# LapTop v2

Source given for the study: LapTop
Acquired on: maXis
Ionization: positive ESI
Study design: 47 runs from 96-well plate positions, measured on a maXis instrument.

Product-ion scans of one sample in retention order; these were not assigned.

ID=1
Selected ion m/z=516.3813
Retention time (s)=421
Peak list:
516.3780 100
514.3644 96
513.3647 76
321.2469 60
266.2217 29
133.1012 28
320.3839 28
322.2267 27
137.1045 26
268.2013 25
439.2986 25
95.0828 25
212.0871 25
267.1634 24
499.3884 24
194.1214 24
261.1553 24
511.7791 24
459.3434 23
128.9361 23
177.0565 23
233.1557 23
173.1307 22
237.1473 22
248.0896 22
276.2095 22
321.3100 22
335.2599 22
469.3531 22
496.3546 22
209.1546 22
381.2589 22
398.2781 22
501.3423 22
389.3598 21
497.4156 21
END

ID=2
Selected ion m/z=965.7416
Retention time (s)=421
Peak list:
532.3101 100
963.6597 95
963.5651 91
184.0736 87
962.5852 85
487.3448 80
962.6809 68
547.3392 67
611.3904 67
950.5773 64
963.6205 61
963.7420 60
439.3350 59
176.1237 57
211.1036 56
415.2313 56
208.1066 55
289.9256 55
267.1114 54
341.1916 54
939.2749 54
493.2318 53
557.2511 53
695.3264 53
379.1976 52
387.2271 52
623.3793 51
181.0558 50
683.3912 50
119.0860 50
187.1207 50
245.1137 50
259.0611 50
575.3652 50
240.0900 49
496.3683 49
END

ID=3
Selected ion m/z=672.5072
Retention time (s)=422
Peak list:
670.4448 100
669.4356 59
293.2039 38
641.4265 29
668.4620 29
217.0858 27
347.2275 26
483.3586 26
81.9813 24
488.0172 24
198.1317 24
481.3322 24
501.3471 24
213.0498 23
201.1972 23
209.1165 23
155.1486 22
421.4323 22
133.0923 22
293.2842 22
311.2810 22
372.2253 22
223.0984 22
361.2133 22
669.5556 22
315.1522 21
393.3214 21
521.3792 21
669.3660 21
119.0861 21
252.8767 21
283.1755 21
301.1449 21
305.0604 21
311.2529 21
356.2639 21
END

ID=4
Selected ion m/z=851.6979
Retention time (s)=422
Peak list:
849.5756 100
321.1713 50
184.0732 47
451.3495 43
848.5224 43
399.2275 40
633.4620 39
847.5338 39
141.0915 38
111.0854 37
697.4995 36
530.2938 36
119.0868 35
187.1546 35
133.0969 35
451.3131 35
847.5621 35
365.2162 34
269.1891 33
198.1513 33
550.3678 33
656.3523 33
825.7357 33
409.2304 32
235.0941 32
389.2267 32
249.0649 31
282.2072 31
359.2239 31
390.2631 30
255.0128 30
593.5225 30
754.1099 30
375.2460 29
531.3314 29
325.1608 29
END

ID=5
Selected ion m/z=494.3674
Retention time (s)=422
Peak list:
492.3404 100
491.3373 84
494.3636 70
181.0532 58
313.2759 46
183.0636 46
239.0499 41
236.1716 37
277.2253 37
177.1016 35
183.1032 35
251.1562 35
351.2894 35
329.2469 34
369.2312 34
205.1199 33
220.1377 33
237.2271 33
251.1247 33
337.1050 33
235.1246 33
283.1801 33
373.8769 33
185.0917 32
175.1561 31
145.1020 31
218.1213 31
221.0892 31
223.1514 31
245.2042 31
415.3150 31
123.1411 30
275.1994 30
279.1589 30
284.2520 30
379.3373 30
END

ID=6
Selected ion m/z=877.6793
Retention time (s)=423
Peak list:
875.6306 100
875.6640 73
481.4132 54
875.5713 54
154.1407 44
182.1114 44
873.5776 43
445.3671 41
337.1525 39
281.2070 38
314.3081 38
335.2247 38
479.3533 38
604.3939 38
347.2095 36
373.2328 36
521.7741 36
279.1361 35
291.2154 34
494.4240 34
157.0827 34
249.1671 34
739.5129 34
221.1197 33
337.2000 33
545.1237 33
270.2119 32
499.3977 32
597.4174 32
228.1535 32
248.2242 32
351.2751 32
450.3372 32
789.5320 32
END

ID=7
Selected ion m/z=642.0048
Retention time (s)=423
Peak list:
639.4769 100
170.1341 62
437.3647 54
436.3691 44
371.3105 44
455.3992 42
640.4734 42
245.1757 40
102.9314 37
609.9205 36
126.0932 35
571.4108 35
263.1068 35
453.4189 34
137.1491 34
209.1245 34
276.2734 34
328.2838 33
228.1506 33
617.0971 33
155.1273 32
317.2021 32
193.1505 31
606.9930 31
638.7030 31
159.0404 30
191.1300 30
639.4044 30
355.3382 30
203.1119 29
315.2148 29
605.4426 29
639.9600 29
282.2785 28
325.2284 28
347.2375 28
END

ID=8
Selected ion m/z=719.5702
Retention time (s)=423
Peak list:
717.5377 100
477.3734 35
184.0892 33
715.5207 32
417.2534 29
202.9504 27
375.2063 27
121.1101 27
402.2659 26
661.4490 26
97.0755 26
265.1785 25
333.1951 25
407.2167 25
239.1466 25
197.1014 24
136.1054 24
251.1969 24
296.2253 24
401.2776 23
405.1967 23
551.3958 23
417.3144 23
238.0079 23
352.2449 23
420.3102 23
435.3063 23
201.1808 22
274.2015 22
481.4351 22
506.2739 22
605.4203 22
650.4859 22
109.1044 21
223.0906 21
339.2371 21
END

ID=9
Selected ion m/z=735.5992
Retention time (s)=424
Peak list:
733.5331 100
321.2617 50
402.2678 41
732.5456 38
227.1436 37
145.1098 37
437.2572 36
547.4100 34
406.2622 32
211.1116 32
717.5465 32
427.3724 31
295.1516 31
595.4214 30
98.1148 30
306.1715 30
251.1544 29
111.0929 28
149.1185 28
185.0970 28
331.2161 28
121.0729 28
229.0435 27
334.6814 27
416.1012 27
260.2566 27
212.1108 26
438.2529 26
731.7245 26
191.0805 26
231.8208 26
723.5440 26
381.2473 25
491.4173 25
693.5059 25
97.1069 25
END

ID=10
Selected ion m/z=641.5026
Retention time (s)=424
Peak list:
639.5406 100
606.5084 77
639.6329 64
345.2623 58
639.6127 53
618.4929 52
638.5164 51
638.5519 50
127.1363 50
333.2474 45
189.1989 44
329.1900 43
435.4084 43
402.2937 41
213.1516 39
607.0108 38
347.2733 37
279.2435 36
638.5013 36
437.4194 34
401.2849 33
409.4198 33
410.0072 33
135.1081 32
453.4103 32
191.2134 30
223.1810 30
607.9363 30
233.0566 29
409.4480 29
227.2171 29
375.3560 28
269.2011 28
281.2746 28
533.4725 28
144.1066 27
END

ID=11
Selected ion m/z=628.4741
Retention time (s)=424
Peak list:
625.5358 100
447.3796 91
626.5109 88
117.1145 76
189.1961 65
115.0938 63
333.2387 62
135.1381 61
505.4256 58
301.2675 54
389.3212 54
409.4292 54
441.4085 52
442.4147 51
331.2107 50
125.0061 48
243.2040 46
297.3452 44
317.1142 44
403.3502 43
267.1136 42
281.2059 42
283.2004 42
301.1968 42
421.4420 42
429.3637 42
197.1622 41
217.1186 41
339.3376 41
410.3217 41
416.3095 41
625.4643 41
147.1448 40
184.1302 40
279.2551 40
295.3121 40
END

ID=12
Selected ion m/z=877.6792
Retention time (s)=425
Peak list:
875.7208 100
874.7487 73
874.7104 59
267.1656 58
550.4144 56
153.1194 54
459.4042 52
541.4047 50
365.2053 48
198.7721 46
233.1822 46
232.2266 45
279.2135 45
789.6899 45
513.4331 45
595.4437 45
814.3725 45
365.2514 44
693.6267 43
509.3810 42
535.2908 42
197.1303 41
472.2419 41
109.1247 41
181.1242 41
551.4133 41
111.0842 40
125.0795 40
167.1743 40
436.2717 40
858.7144 40
227.1577 39
383.2922 39
704.0360 39
840.2324 39
123.1453 38
END

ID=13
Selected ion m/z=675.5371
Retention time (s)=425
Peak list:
642.0425 100
673.5772 99
401.2963 69
131.1090 61
161.1560 58
673.6544 55
641.5367 53
184.1031 51
419.3102 49
403.3182 45
521.4673 42
192.1082 40
165.1185 38
255.1404 38
642.5717 37
519.4031 36
138.0528 36
673.0613 36
399.3064 35
244.1901 34
250.1870 34
575.4680 34
515.4234 34
523.4766 34
593.7202 34
173.1668 33
276.1681 32
282.3109 32
301.2100 32
554.5700 32
606.5079 32
119.1116 32
199.1833 32
349.2221 32
355.3669 32
366.2116 32
END

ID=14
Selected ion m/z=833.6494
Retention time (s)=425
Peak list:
147.1439 100
831.6495 76
421.3729 71
184.1058 68
401.2959 64
437.2834 62
367.2806 59
161.1232 55
830.6418 55
249.1531 49
149.1466 48
493.4745 46
420.3200 45
551.3977 45
829.7032 44
336.2491 43
261.2198 42
323.0381 42
444.3926 42
567.0312 42
267.2513 42
351.2363 42
421.9810 42
121.1212 41
378.2629 41
105.0236 40
195.0355 40
393.2967 40
84.0069 39
108.1071 39
155.1167 39
349.3046 39
365.1976 39
831.2449 39
494.5530 38
532.5750 38
END

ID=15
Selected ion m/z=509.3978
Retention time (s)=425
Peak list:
275.1545 100
119.1066 75
507.4715 68
313.3150 59
123.0681 47
495.4358 47
166.0884 46
110.1200 46
113.9319 44
267.1744 41
362.2151 41
495.5752 41
293.2716 41
370.1267 41
108.0822 40
275.1922 40
169.0773 38
172.1503 38
98.0902 37
198.1249 37
211.1731 37
192.2432 37
197.1161 37
253.1494 36
337.3220 36
109.1248 35
170.1678 35
355.4231 35
389.3744 35
493.4259 35
163.0296 34
426.2814 34
129.9797 33
387.3169 33
491.4136 33
211.2107 33
END

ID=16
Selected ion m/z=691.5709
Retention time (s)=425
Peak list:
689.5900 100
111.1030 32
184.1032 32
135.1368 30
689.6588 30
688.5826 26
418.3259 26
407.3140 25
417.3007 24
689.2079 24
675.5522 24
392.3311 23
547.4255 23
296.2284 22
183.1143 22
629.5343 21
333.2835 21
321.1928 20
209.1642 20
340.2724 20
357.2551 20
363.2810 20
86.1200 19
221.1488 19
271.2018 19
419.3298 19
549.4506 19
606.9983 19
307.2049 19
308.1304 19
247.8490 18
287.1734 18
565.2756 18
636.5716 18
647.5418 18
59.0518 18
END

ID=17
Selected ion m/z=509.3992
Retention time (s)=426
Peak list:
197.1093 100
507.4576 90
313.3218 85
507.4030 66
359.3108 50
169.9440 48
198.1178 47
171.0267 46
392.3452 44
353.3906 43
169.0740 42
489.4396 42
173.1712 41
239.1246 41
199.1216 40
243.1236 40
165.0667 39
406.8204 39
211.1776 38
209.1488 37
253.1412 37
161.1553 37
183.0972 37
275.1637 36
203.1746 35
251.1675 35
257.2914 35
471.9604 35
139.0589 34
235.1282 34
350.2610 34
443.4159 34
97.0785 34
123.1363 34
229.0298 34
254.2245 34
END

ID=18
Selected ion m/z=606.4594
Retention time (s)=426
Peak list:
604.4981 100
604.5272 61
603.5273 46
211.1227 41
397.3681 32
291.2488 31
161.1250 25
603.6083 25
365.1925 23
300.2786 22
494.4150 22
401.3657 22
225.1429 21
447.3526 21
454.3919 21
553.4309 21
233.1496 20
283.3113 20
165.1586 20
449.4203 20
233.1897 20
335.2221 20
484.4719 20
109.1205 19
155.1037 19
175.1238 19
380.9832 19
497.3688 19
543.4561 19
598.5299 19
155.1310 19
409.3393 19
420.4095 19
588.5319 19
137.0797 18
151.0954 18
END

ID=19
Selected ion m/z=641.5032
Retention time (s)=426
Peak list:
639.5275 100
639.5552 84
606.9973 65
606.4876 58
638.5219 35
493.4382 32
197.1104 29
198.1154 27
317.2191 27
638.3666 26
88.9782 26
365.1930 25
388.2585 25
80.0734 23
232.1776 23
312.2045 23
405.4297 23
348.2800 22
459.3823 22
147.1291 22
268.2308 21
285.1694 21
414.7422 21
595.4739 21
59.9034 21
210.9956 21
231.1746 21
638.5618 21
207.1339 20
335.2221 20
529.4405 20
219.0673 20
263.2772 20
401.3357 20
457.3557 20
638.7680 20
END

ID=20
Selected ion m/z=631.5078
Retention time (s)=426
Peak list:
629.5296 100
629.5038 66
628.5104 63
505.4061 52
621.5151 51
213.1503 45
629.5172 44
125.1148 43
345.2416 43
629.0159 42
319.2415 36
585.4849 34
375.2680 33
233.1100 32
389.3123 32
403.3222 32
589.4711 31
171.1100 30
253.1412 29
333.2194 29
589.5291 28
447.3639 27
91.0708 26
335.3350 26
188.1748 26
171.1386 25
306.2073 25
361.2397 25
311.2870 25
127.1495 24
161.1583 24
267.1961 24
461.3541 24
99.0657 24
118.9096 24
247.9255 24
END

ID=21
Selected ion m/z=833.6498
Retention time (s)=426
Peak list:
831.6578 100
435.3798 98
184.1017 95
349.2637 95
291.2397 94
495.4190 91
345.2619 83
831.7061 83
639.6032 74
573.8500 73
163.1349 69
830.6278 69
649.5345 67
121.1231 66
301.2581 66
829.6917 66
133.1256 65
355.2473 64
331.2816 62
357.2743 62
814.6855 62
237.2707 61
175.1475 60
467.3403 60
480.2875 60
557.4946 60
573.5806 60
209.1710 59
383.2769 59
575.5893 59
105.0908 58
196.7992 57
407.3420 57
408.3662 57
495.4635 57
547.4490 57
END

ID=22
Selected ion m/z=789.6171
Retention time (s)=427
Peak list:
785.6744 100
786.1758 92
184.1062 86
786.6732 85
787.1816 33
499.3889 33
507.3619 30
730.5552 29
786.8915 29
631.4964 29
163.1407 27
293.1772 25
363.2609 25
364.3913 24
422.3282 24
533.3771 24
223.1273 24
290.2371 24
366.2157 24
279.2263 23
347.1379 23
786.2477 23
376.2886 23
486.3779 23
313.2756 22
336.2635 22
734.9811 22
339.2429 22
347.2991 22
448.3416 22
461.3921 22
463.3968 22
510.4262 22
131.1064 21
209.1524 21
261.1197 21
END

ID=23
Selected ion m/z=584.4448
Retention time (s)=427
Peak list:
581.4410 100
582.4901 77
582.4147 75
289.1952 59
137.1508 54
365.1625 52
567.4434 51
256.7308 48
529.4675 46
187.1384 44
581.3926 44
166.0978 42
483.3550 42
199.1448 40
582.4516 40
223.1481 39
261.1500 39
581.1510 38
407.3041 37
429.2726 37
365.4095 37
99.0485 36
344.7754 36
293.2398 35
333.7543 35
338.1390 35
523.3810 35
167.0809 34
219.0351 34
395.3641 34
469.9097 34
521.4493 34
169.1048 34
409.3655 34
END

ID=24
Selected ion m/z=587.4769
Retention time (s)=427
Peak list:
585.4216 100
584.4188 93
584.9201 61
585.4707 52
291.1819 34
584.4876 33
315.1751 27
147.1258 25
421.2872 25
119.1025 22
188.1136 21
411.4087 21
148.0244 20
305.2504 20
332.2157 20
453.3751 20
95.0542 19
153.1021 19
151.1204 19
280.2512 19
321.2741 19
441.3419 19
463.3673 19
125.1098 18
175.1654 18
222.2400 18
507.3148 18
230.1142 18
231.1349 18
275.1314 18
323.2819 18
187.1901 17
241.1731 17
254.1469 17
289.0649 17
317.2079 17
END

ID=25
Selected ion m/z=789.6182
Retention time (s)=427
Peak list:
786.1083 100
184.0779 74
785.6081 48
786.6014 48
787.5689 47
787.1151 46
184.0958 36
507.3359 27
659.4451 26
547.2914 25
141.1054 24
326.2477 23
507.3036 23
329.1924 22
158.9767 21
171.1227 21
253.2474 21
301.9068 20
107.0903 19
282.2957 19
310.1899 19
475.3093 19
584.4011 19
115.0467 19
118.9810 19
137.1438 19
273.1460 19
434.3264 19
630.4353 19
133.1088 19
297.2054 19
155.0843 18
195.1329 18
437.2323 18
786.4560 18
125.0676 18
END

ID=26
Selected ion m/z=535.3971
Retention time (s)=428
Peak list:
475.3509 100
533.4112 80
532.4105 62
533.4713 62
149.1030 53
263.1883 53
331.3319 46
211.1074 42
249.1218 41
489.4644 41
283.2822 39
232.7340 38
242.1809 38
107.0903 37
129.8879 37
499.5112 37
277.1654 35
175.1311 34
171.1301 33
225.1160 33
323.2705 33
124.9231 33
267.1680 33
433.0426 33
465.3772 33
495.3864 33
169.9981 32
305.1461 32
397.3484 32
100.0744 31
322.1658 31
365.3137 31
104.1170 31
201.1482 31
228.1065 31
155.0978 30
END

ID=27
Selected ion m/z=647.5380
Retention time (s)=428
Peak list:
645.4643 100
463.3398 58
345.2281 57
281.1541 55
645.4254 52
562.4040 45
291.1751 43
253.2094 42
365.1746 42
584.4428 42
136.0932 41
433.2951 41
441.3810 41
149.1419 41
349.2020 41
121.1097 39
175.1232 39
144.1022 38
431.2733 37
444.5310 37
145.0754 37
305.2227 36
317.1810 36
347.2413 36
616.5206 36
159.1246 35
159.1407 35
277.1759 35
368.3691 35
472.3052 34
233.1255 33
279.1437 33
281.2051 33
299.3003 33
336.7180 33
472.3744 33
END

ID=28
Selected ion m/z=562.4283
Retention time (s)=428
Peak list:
559.4152 100
560.4170 53
233.1126 12
261.1466 12
359.2176 9
560.4941 8
419.2781 8
251.1344 7
524.8068 7
559.1339 7
109.1133 7
205.0993 7
259.1630 7
420.2562 7
209.1114 7
207.0948 6
267.1585 6
289.1503 6
206.0887 6
559.3430 6
456.7846 6
326.1933 6
360.2308 6
395.2274 6
198.1171 6
263.1618 6
289.1831 6
381.3062 6
433.2882 6
550.0723 6
560.2709 6
243.7267 6
291.1953 6
345.3171 6
560.5671 6
141.0651 6
END

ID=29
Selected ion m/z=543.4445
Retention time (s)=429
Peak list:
540.8579 100
158.1171 53
149.0638 34
206.1344 33
95.0865 32
131.0967 31
241.1043 31
441.3329 31
133.1006 31
112.0365 30
231.1676 30
307.2411 30
433.4934 30
539.6519 30
490.7387 29
525.2716 29
351.1393 29
389.0490 29
165.0247 28
233.1552 28
478.2687 28
156.0734 28
507.2984 28
275.1590 27
313.2844 27
417.2734 27
433.2762 27
525.3607 27
139.1116 26
321.2202 26
392.7605 26
541.3548 26
176.0784 26
244.9358 26
471.3101 26
80.9938 25
END

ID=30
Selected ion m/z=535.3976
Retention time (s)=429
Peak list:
533.3670 100
233.1173 58
277.1362 55
532.3621 55
270.8777 50
479.3717 46
250.1103 45
181.0848 44
393.2948 44
476.3276 44
52.0263 43
63.9142 43
203.0200 42
381.1859 42
467.3596 42
165.1040 39
313.2642 39
355.0927 39
453.3317 39
235.1361 38
377.3018 38
365.6547 36
206.0859 35
235.1575 35
322.2404 35
240.7802 34
310.0848 34
507.2625 34
207.0633 34
149.0638 33
465.3242 33
521.3458 33
268.1226 32
349.2317 32
361.1551 32
207.1292 31
END

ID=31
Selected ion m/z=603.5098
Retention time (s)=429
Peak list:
601.4105 100
542.3382 82
317.1739 72
246.1444 69
490.2390 66
201.1273 63
256.1358 63
275.1557 60
200.1487 55
310.1584 51
475.3378 48
274.1420 47
430.2208 46
305.1700 41
145.0604 38
157.0836 37
348.2148 37
277.1483 36
134.1078 35
265.1612 35
345.9234 35
426.3686 35
467.7208 35
228.1394 34
280.1257 34
349.1636 34
387.0200 33
485.3280 33
543.3391 33
545.3577 33
590.2311 33
107.0851 33
165.0912 33
207.1435 33
248.1455 33
293.1392 33
END

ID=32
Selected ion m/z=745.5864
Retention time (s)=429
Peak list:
742.4946 100
743.4528 78
743.5022 74
257.1278 63
193.1525 61
601.3691 60
359.2139 59
415.2692 59
743.4621 59
151.0768 57
484.7923 54
135.1114 53
161.1370 52
329.1990 52
315.1774 50
153.1262 50
181.1035 50
281.1737 50
223.1270 49
279.1714 49
305.1845 49
328.1823 49
393.1980 49
415.3300 49
447.2708 49
147.0386 48
263.1292 48
139.0342 47
418.1920 47
458.3032 47
562.3511 47
107.0854 46
229.1313 46
633.3804 46
86.0122 45
156.0386 45
END

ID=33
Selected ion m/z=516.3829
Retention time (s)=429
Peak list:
202.1218 100
248.1309 76
456.3060 59
119.0484 52
266.1382 48
404.2015 37
203.1235 32
175.1105 32
174.1253 31
513.3565 31
516.3879 31
307.2411 28
148.0918 27
193.1276 26
344.1855 26
220.1282 26
327.2591 25
177.1366 25
147.1232 23
457.3154 23
138.0535 23
125.9279 22
121.0621 22
147.0434 21
175.1419 21
230.1173 21
279.1568 21
147.0748 20
237.1100 20
257.2475 20
343.1772 20
87.0165 20
120.0599 20
150.1096 20
214.1768 20
247.7729 20
END

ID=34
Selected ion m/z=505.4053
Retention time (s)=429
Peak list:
313.2669 100
503.3182 84
253.1024 56
197.0791 55
485.3134 44
503.3494 42
97.0648 42
215.0770 40
154.1268 37
119.0792 36
301.2306 35
317.1702 35
421.2433 35
489.4180 35
148.1015 35
151.0784 35
249.1074 35
253.1100 35
397.1312 34
503.2881 34
360.2185 33
362.2821 33
433.2243 33
119.1009 32
259.3134 32
385.3318 32
351.9931 32
383.6669 32
437.2983 32
136.0909 31
209.1143 31
437.2151 31
195.0632 30
285.2007 30
429.8907 30
279.7032 29
END

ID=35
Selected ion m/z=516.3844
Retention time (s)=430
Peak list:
202.1220 100
248.1267 88
257.2494 87
220.1300 75
344.1928 58
456.3106 56
321.2419 53
319.1877 48
404.2066 48
203.1295 45
119.0848 45
173.0833 45
514.3695 44
457.2986 42
249.1334 41
258.2476 39
147.1219 36
196.8960 36
132.0822 36
228.1333 35
171.1129 35
134.1010 34
117.0956 33
121.1059 33
246.1512 33
343.1922 33
266.1259 32
290.2977 32
449.3350 32
205.8663 31
227.1282 31
249.2621 31
439.3553 31
206.1146 30
375.2491 30
109.1508 30
END

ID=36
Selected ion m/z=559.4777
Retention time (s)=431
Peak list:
301.2112 100
261.1444 68
233.1084 45
557.3178 45
557.3896 44
313.2766 41
233.0798 40
302.2198 38
128.1153 31
165.1603 31
235.1394 31
123.0790 30
212.2258 29
482.9510 29
123.0435 29
491.3339 29
93.0691 28
139.0789 28
179.1048 27
360.2188 27
419.2339 27
161.0967 26
145.8307 26
287.2126 26
249.1102 25
258.2676 25
163.1222 25
193.1471 24
217.9975 24
281.1419 24
289.1097 24
349.2631 24
357.3298 24
554.5357 24
201.1263 24
259.0895 24
END

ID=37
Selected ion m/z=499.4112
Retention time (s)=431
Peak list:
496.3710 100
497.3661 95
321.3203 83
145.1040 62
201.0868 59
165.0964 57
122.0619 56
225.1307 56
97.0624 54
89.0972 53
191.1129 53
211.1264 52
133.0645 49
171.0904 49
415.3222 49
269.7304 47
384.2204 47
149.1270 46
157.0937 46
163.9970 46
178.0738 46
245.0947 46
266.2408 46
465.3631 46
95.0924 45
107.0893 45
457.3972 45
188.1010 44
227.1253 44
497.2802 44
167.0003 42
215.1413 42
483.3468 42
161.0942 41
215.8156 41
217.1088 41
END

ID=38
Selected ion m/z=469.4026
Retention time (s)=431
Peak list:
467.3345 100
109.0714 73
467.8378 67
466.3242 61
466.8399 52
181.1126 48
119.0911 43
123.0524 42
225.1086 42
157.0918 41
235.1871 41
269.2599 40
193.9866 39
347.1906 37
121.1014 36
139.0485 36
156.1311 36
187.1541 36
159.1320 35
175.9079 35
427.3409 34
261.1383 34
142.8898 33
117.0824 32
160.1018 32
188.1484 32
201.1075 32
214.1175 32
109.1005 31
133.1035 30
341.2029 30
171.0001 30
239.2391 30
158.9765 29
213.1148 29
END

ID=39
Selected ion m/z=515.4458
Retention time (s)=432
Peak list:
513.3685 100
202.1277 79
257.2545 57
414.9516 53
456.3238 53
334.2595 51
191.0756 50
151.1130 50
461.3384 50
326.2982 48
179.1989 47
317.1858 47
134.8759 46
205.1009 45
163.1151 44
211.2118 44
230.1323 44
219.1104 43
339.8965 43
217.1309 42
344.1979 42
371.2597 42
292.1600 41
347.2610 41
107.0909 40
145.0899 40
137.1347 39
175.1164 39
195.0988 39
222.1438 39
320.2500 39
93.0704 38
239.2516 38
365.2760 38
396.3332 38
455.3781 38
END

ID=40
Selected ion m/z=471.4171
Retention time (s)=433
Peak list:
471.4132 100
469.3720 6
83.0881 5
340.8664 5
416.2778 4
349.3037 4
128.9899 4
247.1979 4
163.1652 4
451.3722 4
469.3380 4
119.1068 4
161.1512 4
125.1077 3
123.1204 3
243.0973 3
265.2794 3
341.3145 3
427.4319 3
213.1903 3
244.0501 3
468.2942 3
171.1288 3
411.4188 3
453.3576 3
461.4298 3
179.2005 3
319.2393 3
95.0964 3
129.9969 3
133.1103 3
165.1006 3
457.1807 3
172.1266 3
199.1326 3
411.3098 3
END
